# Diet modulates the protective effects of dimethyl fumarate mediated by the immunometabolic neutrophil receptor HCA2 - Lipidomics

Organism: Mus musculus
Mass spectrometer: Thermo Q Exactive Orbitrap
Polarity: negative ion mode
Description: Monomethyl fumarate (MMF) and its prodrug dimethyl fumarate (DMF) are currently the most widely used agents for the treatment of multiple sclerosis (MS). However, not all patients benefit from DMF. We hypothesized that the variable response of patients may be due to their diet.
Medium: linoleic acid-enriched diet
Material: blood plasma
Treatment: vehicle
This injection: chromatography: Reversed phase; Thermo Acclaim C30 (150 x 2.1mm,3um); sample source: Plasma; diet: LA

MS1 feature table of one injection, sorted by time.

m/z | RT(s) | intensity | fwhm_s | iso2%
1048.763 | 1089 | 4.1e4 | 12 | -
838.755 | 1092 | 1.2e5 | 11 | -
790.734 | 1092 | 5.2e4 | 9 | -
1028.839 | 1092 | 3.3e4 | 16 | -
1012.779 | 1094 | 6.1e5 | 14 | -
1080.764 | 1094 | 1.4e5 | 14 | -
1148.752 | 1094 | 7.1e4 | 14 | -
1216.737 | 1094 | 6.4e4 | 14 | -
1193.804 | 1094 | 6.3e4 | 26 | -
985.753 | 1094 | 5.4e4 | 11 | -
1284.724 | 1094 | 3.8e4 | 15 | -
1038.793 | 1097 | 1.5e5 | 16 | -
1011.768 | 1097 | 9.3e4 | 16 | -
1007.792 | 1097 | 5.5e4 | 14 | -
1352.713 | 1097 | 4.4e4 | 11 | -
1106.782 | 1097 | 3.7e4 | 22 | -
792.712 | 1100 | 4.7e5 | 11 | -
810.632 | 1100 | 3.1e5 | 11 | -
764.641 | 1100 | 2.8e5 | 11 | -
868.743 | 1100 | 2.7e5 | 11 | -
666.643 | 1100 | 2.5e5 | 11 | -
814.551 | 1100 | 2.3e5 | 11 | -
795.572 | 1100 | 2.2e5 | 16 | -
812.554 | 1100 | 1.9e5 | 14 | -
944.832 | 1100 | 1.8e5 | 14 | 29
778.560 | 1100 | 1.4e5 | 11 | -
778.593 | 1100 | 1.1e5 | 9 | -
491.485 | 1100 | 9.0e4 | 11 | -
782.683 | 1100 | 8.6e4 | 14 | -
780.592 | 1100 | 7.3e4 | 11 | -
773.680 | 1100 | 5.5e4 | 16 | -
966.722 | 1100 | 4.4e4 | 21 | -
740.681 | 1102 | 6.0e5 | 17 | 14
818.728 | 1102 | 1.5e5 | 11 | -
1122.774 | 1102 | 4.0e4 | 28 | -
1101.800 | 1102 | 4.0e4 | 24 | -
1219.809 | 1102 | 3.4e4 | 11 | -
694.675 | 1105 | 4.9e5 | 17 | -
730.652 | 1105 | 1.6e5 | 17 | 36
1151.820 | 1105 | 1.4e5 | 19 | 35
757.671 | 1105 | 8.2e4 | 17 | -
766.696 | 1105 | 3.7e4 | 20 | -
1056.766 | 1108 | 3.6e5 | 14 | 32
1192.741 | 1108 | 1.9e5 | 14 | 38
695.642 | 1108 | 1.9e5 | 14 | -
1260.727 | 1108 | 1.4e5 | 14 | 37
1011.815 | 1108 | 1.2e5 | 11 | -
986.800 | 1108 | 1.1e5 | 23 | -
649.636 | 1108 | 1.0e5 | 14 | -
722.670 | 1108 | 9.8e4 | 14 | -
885.687 | 1108 | 9.7e4 | 19 | -
1396.701 | 1108 | 9.3e4 | 16 | -
1464.688 | 1108 | 8.2e4 | 16 | 42
826.555 | 1108 | 7.8e4 | 14 | -
824.554 | 1108 | 7.5e4 | 14 | -
1532.679 | 1108 | 7.5e4 | 17 | -
985.799 | 1108 | 7.3e4 | 20 | -
1002.785 | 1108 | 4.9e4 | 17 | -
724.685 | 1108 | 4.8e4 | 11 | -
1668.657 | 1108 | 4.3e4 | 19 | -
1478.706 | 1108 | 4.0e4 | 17 | -
1342.729 | 1108 | 3.3e4 | 11 | -
698.626 | 1111 | 8.9e5 | 14 | 34
725.645 | 1111 | 7.0e5 | 14 | 12
794.728 | 1111 | 6.9e5 | 14 | 17
938.763 | 1111 | 2.2e5 | 17 | -
1124.753 | 1111 | 1.9e5 | 14 | 35
838.754 | 1111 | 1.5e5 | 14 | 13
784.700 | 1111 | 1.3e5 | 14 | -
811.719 | 1111 | 1.2e5 | 8 | -
1328.715 | 1111 | 1.2e5 | 14 | 30
752.681 | 1111 | 1.1e5 | 14 | -
822.632 | 1111 | 1.0e5 | 8 | -
776.642 | 1111 | 6.9e4 | 8 | -
942.722 | 1111 | 6.1e4 | 20 | -
1218.752 | 1111 | 4.5e4 | 31 | -
1600.668 | 1111 | 4.5e4 | 22 | -
790.562 | 1111 | 4.4e4 | 17 | -
1286.740 | 1111 | 4.3e4 | 36 | -
1006.746 | 1111 | 4.2e4 | 14 | -
956.830 | 1111 | 3.9e4 | 22 | 68
1037.782 | 1111 | 3.5e4 | 20 | -
828.726 | 1111 | 3.4e4 | 11 | -
844.744 | 1113 | 1.2e5 | 11 | -
812.658 | 1113 | 1.2e5 | 14 | -
870.759 | 1113 | 9.6e4 | 17 | -
1150.766 | 1113 | 4.5e4 | 31 | -
692.659 | 1113 | 4.2e4 | 17 | -
1026.774 | 1113 | 4.0e4 | 11 | -
1011.831 | 1116 | 4.4e5 | 9 | 11
1079.818 | 1116 | 1.2e5 | 9 | -
820.743 | 1116 | 8.3e4 | 17 | -
964.823 | 1116 | 7.8e4 | 9 | -
1001.802 | 1116 | 7.0e4 | 9 | -
838.673 | 1116 | 4.5e4 | 28 | -
1003.793 | 1116 | 4.5e4 | 41 | -
1147.797 | 1116 | 3.4e4 | 14 | 65
361.164 | 1119 | 9.1e5 | 17 | 3
964.778 | 1119 | 2.0e5 | 22 | 36
293.177 | 1119 | 1.8e5 | 20 | -
315.043 | 1119 | 1.1e5 | 25 | -
940.774 | 1119 | 7.1e4 | 22 | -
1032.761 | 1119 | 4.1e4 | 20 | -
351.136 | 1119 | 3.5e4 | 27 | -
265.149 | 1119 | 3.4e4 | 17 | -
814.673 | 1122 | 1.8e5 | 17 | 22
1036.846 | 1122 | 1.1e5 | 11 | -
519.151 | 1122 | 4.4e4 | 23 | -
883.667 | 1122 | 4.4e4 | 14 | -
353.202 | 1122 | 3.7e4 | 31 | -
1014.793 | 1125 | 4.1e5 | 44 | -
378.155 | 1125 | 1.4e5 | 20 | -
1082.778 | 1125 | 9.1e4 | 44 | -
846.760 | 1125 | 8.0e4 | 11 | -
548.944 | 1125 | 6.4e4 | 27 | -
816.748 | 1125 | 4.7e4 | 11 | -
522.917 | 1125 | 3.9e4 | 25 | -
1151.770 | 1125 | 3.6e4 | 20 | -
1219.754 | 1125 | 3.6e4 | 22 | -
453.928 | 1125 | 3.6e4 | 23 | -
480.956 | 1125 | 3.5e4 | 20 | -
864.772 | 1127 | 9.6e4 | 25 | -
1032.809 | 1127 | 8.1e4 | 13 | 38
982.790 | 1127 | 7.3e4 | 13 | -
626.878 | 1127 | 5.1e4 | 22 | -
590.905 | 1127 | 5.1e4 | 35 | -
694.866 | 1127 | 4.2e4 | 60 | -
374.908 | 1127 | 3.4e4 | 33 | -
710.672 | 1130 | 5.0e5 | 13 | 12
680.661 | 1130 | 3.8e5 | 13 | 10
664.666 | 1130 | 2.2e5 | 13 | 11
700.643 | 1130 | 1.0e5 | 16 | 38
673.880 | 1130 | 7.6e4 | 49 | -
727.662 | 1130 | 7.1e4 | 13 | -
505.502 | 1133 | 5.6e5 | 13 | 8
573.490 | 1133 | 2.1e5 | 10 | -
1049.406 | 1133 | 1.5e5 | 10 | -
981.418 | 1133 | 1.4e5 | 10 | -
913.430 | 1133 | 1.4e5 | 10 | -
777.454 | 1133 | 1.4e5 | 10 | -
845.442 | 1133 | 1.2e5 | 10 | -
1117.393 | 1133 | 1.1e5 | 10 | -
1185.381 | 1133 | 9.3e4 | 10 | -
709.466 | 1133 | 7.9e4 | 10 | -
641.478 | 1133 | 5.8e4 | 10 | -
1063.421 | 1133 | 5.0e4 | 10 | -
754.698 | 1133 | 4.4e4 | 16 | -
1131.408 | 1133 | 4.1e4 | 10 | -
738.703 | 1135 | 7.7e4 | 13 | -
1086.842 | 1135 | 4.3e4 | 19 | -
722.672 | 1138 | 6.0e5 | 13 | -
712.644 | 1138 | 1.8e5 | 13 | 33
1008.808 | 1138 | 6.1e4 | 19 | -
1016.813 | 1141 | 5.5e5 | 14 | -
676.666 | 1141 | 2.7e5 | 13 | -
1040.810 | 1141 | 1.8e5 | 14 | -
739.663 | 1141 | 1.2e5 | 13 | -
1084.800 | 1141 | 1.2e5 | 27 | -
902.728 | 1141 | 9.5e4 | 27 | 19
1152.788 | 1141 | 6.3e4 | 27 | -
1220.774 | 1141 | 5.1e4 | 27 | -
1108.796 | 1141 | 4.7e4 | 11 | -
1288.761 | 1141 | 4.4e4 | 14 | -
818.767 | 1141 | 4.1e4 | 11 | -
1424.738 | 1141 | 3.5e4 | 22 | -
731.604 | 1144 | 6.1e4 | 11 | -
1039.801 | 1144 | 5.0e4 | 17 | -
887.705 | 1146 | 1.6e5 | 11 | -
936.833 | 1149 | 5.5e4 | 11 | -
820.746 | 1152 | 6.2e5 | 11 | -
846.762 | 1152 | 3.5e5 | 14 | -
837.736 | 1152 | 1.5e5 | 11 | -
810.718 | 1152 | 1.4e5 | 11 | -
1042.826 | 1152 | 9.4e4 | 41 | -
863.753 | 1152 | 6.5e4 | 14 | -
1018.824 | 1154 | 2.0e5 | 33 | -
836.733 | 1154 | 6.9e4 | 11 | -
918.723 | 1154 | 4.9e4 | 27 | -
910.817 | 1154 | 4.4e4 | 16 | -
1086.812 | 1154 | 4.4e4 | 41 | -
944.738 | 1154 | 3.4e4 | 24 | -
966.795 | 1157 | 2.1e5 | 14 | -
724.687 | 1157 | 1.8e5 | 11 | -
676.400 | 1157 | 1.1e5 | 32 | 35
768.713 | 1157 | 8.7e4 | 11 | -
648.369 | 1157 | 7.7e4 | 35 | -
658.398 | 1157 | 7.5e4 | 43 | -
704.432 | 1157 | 6.5e4 | 35 | 42
678.681 | 1157 | 6.5e4 | 16 | -
1034.781 | 1157 | 5.4e4 | 14 | -
714.659 | 1157 | 5.2e4 | 11 | -
741.678 | 1157 | 4.2e4 | 11 | -
732.463 | 1157 | 3.8e4 | 14 | -
794.729 | 1157 | 3.4e4 | 14 | -
822.760 | 1160 | 7.7e5 | 13 | 15
1064.877 | 1160 | 2.0e5 | 14 | 24
839.751 | 1160 | 1.6e5 | 11 | -
812.732 | 1160 | 1.5e5 | 8 | 39
992.811 | 1160 | 1.1e5 | 25 | -
1013.832 | 1160 | 1.1e5 | 19 | 23
722.707 | 1160 | 5.5e4 | 13 | -
1132.865 | 1160 | 5.4e4 | 11 | -
872.776 | 1160 | 4.6e4 | 16 | 27
752.717 | 1160 | 3.7e4 | 11 | -
848.775 | 1163 | 3.1e5 | 11 | 18
999.726 | 1163 | 3.0e5 | 8 | 22
892.803 | 1163 | 2.4e5 | 11 | -
883.777 | 1163 | 6.0e4 | 14 | -
865.767 | 1163 | 5.5e4 | 13 | -
1030.827 | 1163 | 3.3e4 | 44 | -
1081.812 | 1163 | 3.3e4 | 19 | -
1038.861 | 1165 | 1.2e5 | 14 | 48
1090.891 | 1165 | 9.7e4 | 14 | -
675.632 | 1165 | 7.9e4 | 14 | -
519.516 | 1165 | 7.5e4 | 11 | -
722.670 | 1165 | 5.4e4 | 11 | -
866.785 | 1168 | 2.5e5 | 16 | 17
968.806 | 1168 | 8.8e4 | 22 | -
1126.911 | 1168 | 5.2e4 | 11 | -
856.756 | 1168 | 4.3e4 | 16 | -
1019.829 | 1171 | 1.1e5 | 35 | -
361.164 | 1174 | 8.5e5 | 19 | 3
994.821 | 1174 | 5.7e4 | 22 | -
1116.905 | 1174 | 3.4e4 | 16 | -
924.829 | 1176 | 4.4e4 | 17 | -
452.924 | 1179 | 4.4e5 | 47 | -
534.927 | 1179 | 4.2e5 | 47 | -
466.939 | 1179 | 1.7e5 | 50 | -
1110.916 | 1179 | 7.4e4 | 11 | -
398.952 | 1179 | 4.4e4 | 50 | -
1078.890 | 1179 | 3.9e4 | 19 | -
520.912 | 1182 | 1.1e6 | 47 | -
656.888 | 1182 | 9.5e5 | 36 | 4
602.915 | 1182 | 5.6e5 | 47 | 5
670.903 | 1182 | 4.4e5 | 36 | -
578.871 | 1182 | 3.4e5 | 36 | 31
646.859 | 1182 | 2.9e5 | 36 | -
510.883 | 1182 | 2.7e5 | 47 | 26
384.936 | 1182 | 2.0e5 | 47 | -
605.890 | 1182 | 1.3e5 | 36 | -
592.886 | 1182 | 1.3e5 | 36 | -
537.902 | 1182 | 1.2e5 | 36 | -
728.862 | 1182 | 1.1e5 | 33 | -
1044.841 | 1182 | 1.1e5 | 30 | -
660.874 | 1182 | 1.1e5 | 36 | -
616.931 | 1182 | 1.0e5 | 47 | -
630.888 | 1182 | 9.7e4 | 36 | -
684.918 | 1182 | 9.6e4 | 36 | -
564.938 | 1182 | 9.5e4 | 185 | -
648.856 | 1182 | 9.5e4 | 36 | -
632.926 | 1182 | 9.3e4 | 36 | -
633.115 | 1182 | 8.3e4 | 52 | -
524.898 | 1182 | 7.7e4 | 47 | -
716.844 | 1182 | 7.4e4 | 36 | -
442.895 | 1182 | 7.3e4 | 44 | -
837.078 | 1182 | 7.1e4 | 33 | -
701.103 | 1182 | 7.1e4 | 61 | -
769.091 | 1182 | 6.8e4 | 36 | -
562.900 | 1182 | 6.2e4 | 47 | -
636.831 | 1182 | 5.8e4 | 30 | -
1020.836 | 1182 | 5.5e4 | 42 | -
568.842 | 1182 | 5.0e4 | 36 | -
604.873 | 1182 | 4.5e4 | 47 | -
469.914 | 1182 | 4.4e4 | 36 | -
704.819 | 1182 | 4.3e4 | 36 | -
646.942 | 1182 | 4.3e4 | 33 | -
551.918 | 1182 | 4.0e4 | 33 | -
663.850 | 1182 | 4.0e4 | 30 | -
1112.829 | 1182 | 3.8e4 | 22 | -
595.861 | 1182 | 3.7e4 | 39 | -
594.883 | 1182 | 3.6e4 | 33 | -
500.854 | 1182 | 3.6e4 | 42 | -
740.849 | 1182 | 3.6e4 | 33 | -
494.912 | 1182 | 3.6e4 | 44 | -
374.907 | 1182 | 3.4e4 | 55 | -
306.919 | 1182 | 3.4e4 | 52 | -
330.964 | 1182 | 3.3e4 | 47 | -
724.875 | 1185 | 7.0e5 | 36 | 5
792.863 | 1185 | 4.8e5 | 33 | -
738.891 | 1185 | 3.5e5 | 33 | -
806.879 | 1185 | 2.7e5 | 33 | -
714.846 | 1185 | 2.4e5 | 33 | -
850.822 | 1185 | 1.3e5 | 30 | 36
673.878 | 1185 | 1.1e5 | 33 | -
766.863 | 1185 | 8.2e4 | 33 | -
700.914 | 1185 | 8.1e4 | 33 | -
752.906 | 1185 | 7.8e4 | 36 | -
861.856 | 1185 | 5.3e4 | 36 | -
1200.790 | 1185 | 4.7e4 | 33 | -
780.878 | 1185 | 4.7e4 | 33 | -
687.893 | 1185 | 4.7e4 | 30 | -
758.871 | 1185 | 4.6e4 | 36 | -
762.852 | 1185 | 4.5e4 | 36 | -
1052.879 | 1185 | 4.2e4 | 11 | -
644.904 | 1185 | 4.0e4 | 36 | -
834.760 | 1185 | 3.8e4 | 22 | -
690.885 | 1185 | 3.8e4 | 30 | -
565.558 | 1185 | 3.3e4 | 202 | -
1010.842 | 1188 | 1.3e5 | 33 | -
986.797 | 1188 | 8.7e4 | 33 | -
1054.784 | 1188 | 6.0e4 | 30 | -
848.865 | 1188 | 5.0e4 | 33 | -
916.855 | 1188 | 4.5e4 | 39 | -
905.066 | 1188 | 4.5e4 | 30 | -
918.892 | 1188 | 3.6e4 | 28 | -
880.801 | 1190 | 2.6e5 | 11 | -
941.459 | 1190 | 8.4e4 | 11 | -
877.841 | 1190 | 5.0e4 | 25 | -
897.792 | 1190 | 3.4e4 | 11 | -
874.791 | 1193 | 7.8e5 | 14 | -
533.532 | 1193 | 5.7e5 | 11 | -
865.765 | 1193 | 1.5e5 | 11 | -
864.762 | 1193 | 1.4e5 | 11 | -
918.811 | 1193 | 1.3e5 | 33 | -
891.782 | 1193 | 1.2e5 | 8 | -
601.520 | 1193 | 1.1e5 | 11 | -
796.850 | 1193 | 9.7e4 | 33 | -
1077.434 | 1193 | 9.0e4 | 11 | -
1009.448 | 1193 | 7.4e4 | 11 | -
805.483 | 1193 | 6.8e4 | 11 | -
873.471 | 1193 | 6.8e4 | 11 | -
737.496 | 1193 | 5.4e4 | 11 | -
1213.409 | 1193 | 5.1e4 | 11 | -
836.775 | 1193 | 4.9e4 | 14 | -
807.883 | 1193 | 4.0e4 | 33 | -
798.848 | 1193 | 3.4e4 | 28 | -
1160.893 | 1196 | 3.5e5 | 11 | 28
928.839 | 1196 | 2.6e5 | 33 | -
1082.877 | 1196 | 2.3e5 | 14 | 42
996.826 | 1196 | 2.0e5 | 33 | -
782.834 | 1196 | 1.8e5 | 33 | -
1109.896 | 1196 | 1.3e5 | 19 | -
994.825 | 1196 | 1.1e5 | 14 | -
1228.879 | 1196 | 1.0e5 | 11 | 30
1046.901 | 1196 | 7.7e4 | 8 | -
741.866 | 1196 | 7.6e4 | 33 | -
1132.801 | 1196 | 7.0e4 | 33 | -
834.851 | 1196 | 7.0e4 | 33 | -
1000.812 | 1196 | 6.4e4 | 33 | -
888.882 | 1196 | 6.2e4 | 33 | -
902.840 | 1196 | 5.0e4 | 30 | -
904.879 | 1196 | 4.2e4 | 28 | -
1136.929 | 1196 | 3.7e4 | 14 | -
973.054 | 1196 | 3.4e4 | 30 | -
848.774 | 1198 | 6.3e5 | 17 | -
860.851 | 1198 | 3.2e5 | 33 | -
1118.921 | 1198 | 2.7e5 | 14 | -
874.865 | 1198 | 2.1e5 | 33 | -
920.835 | 1198 | 1.6e5 | 30 | -
838.746 | 1198 | 1.1e5 | 17 | -
938.844 | 1198 | 1.0e5 | 17 | -
1186.908 | 1198 | 7.9e4 | 11 | 48
932.826 | 1198 | 7.9e4 | 33 | -
784.832 | 1198 | 6.2e4 | 36 | -
900.805 | 1198 | 6.2e4 | 20 | -
1068.799 | 1198 | 5.0e4 | 33 | -
1108.891 | 1198 | 4.8e4 | 11 | -
906.820 | 1198 | 4.6e4 | 28 | -
945.828 | 1198 | 4.2e4 | 30 | -
1066.890 | 1201 | 5.6e5 | 11 | 26
876.802 | 1201 | 3.5e5 | 17 | 21
942.854 | 1201 | 1.8e5 | 33 | -
1134.877 | 1201 | 1.4e5 | 8 | 24
686.427 | 1201 | 1.1e5 | 11 | -
676.398 | 1201 | 9.6e4 | 14 | -
864.837 | 1201 | 8.6e4 | 33 | -
1056.863 | 1201 | 8.1e4 | 11 | -
704.430 | 1201 | 6.8e4 | 11 | -
768.902 | 1201 | 5.9e4 | 30 | -
714.458 | 1201 | 5.8e4 | 11 | -
1154.943 | 1201 | 5.7e4 | 11 | -
956.872 | 1201 | 5.6e4 | 33 | -
796.743 | 1201 | 5.5e4 | 11 | -
836.890 | 1201 | 5.4e4 | 28 | -
970.826 | 1201 | 5.1e4 | 30 | -
926.820 | 1201 | 4.8e4 | 20 | -
893.798 | 1201 | 4.7e4 | 11 | -
1058.863 | 1201 | 4.7e4 | 8 | -
850.904 | 1201 | 4.2e4 | 28 | -
830.840 | 1201 | 3.9e4 | 36 | -
732.461 | 1201 | 3.8e4 | 19 | -
1203.863 | 1201 | 3.6e4 | 11 | -
1038.815 | 1201 | 3.6e4 | 31 | -
666.369 | 1201 | 3.3e4 | 25 | -
742.490 | 1201 | 3.3e4 | 17 | -
850.788 | 1204 | 5.2e5 | 17 | 16
698.875 | 1204 | 1.0e5 | 33 | -
820.895 | 1204 | 8.1e4 | 33 | -
867.779 | 1204 | 7.4e4 | 14 | -
809.853 | 1204 | 6.5e4 | 30 | -
840.760 | 1204 | 6.4e4 | 11 | 51
712.891 | 1204 | 5.5e4 | 36 | -
997.831 | 1204 | 5.0e4 | 31 | -
619.906 | 1204 | 4.8e4 | 33 | -
898.830 | 1204 | 4.7e4 | 36 | -
1024.859 | 1204 | 4.5e4 | 36 | -
739.895 | 1204 | 4.4e4 | 36 | -
662.871 | 1204 | 3.8e4 | 33 | -
826.859 | 1204 | 3.7e4 | 33 | -
755.881 | 1204 | 3.6e4 | 30 | -
